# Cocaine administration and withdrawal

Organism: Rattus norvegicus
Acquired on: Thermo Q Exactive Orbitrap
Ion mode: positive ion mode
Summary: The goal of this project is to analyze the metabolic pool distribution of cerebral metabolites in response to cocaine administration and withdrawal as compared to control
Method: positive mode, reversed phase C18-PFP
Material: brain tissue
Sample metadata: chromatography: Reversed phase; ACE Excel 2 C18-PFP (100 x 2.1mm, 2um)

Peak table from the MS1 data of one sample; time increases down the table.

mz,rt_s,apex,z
155.1,374,1.3e5,-
186.9,375,2.9e5,-
181.0,376,5.9e5,-
212.6,376,1.8e5,-
153.1,376,1.7e5,-
165.0,376,2.7e5,-
206.5,376,2.3e5,-
175.0,376,1.5e5,-
139.1,377,2.7e5,1
125.1,377,2.2e5,-
182.0,378,3.5e5,1
196.8,379,3.5e5,-
180.3,379,2.0e5,-
164.2,379,1.4e5,-
96.9,379,1.3e6,-
195.2,379,3.5e5,-
194.0,379,1.3e5,-
195.8,380,1.7e6,-
96.1,380,2.4e5,-
209.8,395,1.5e5,-
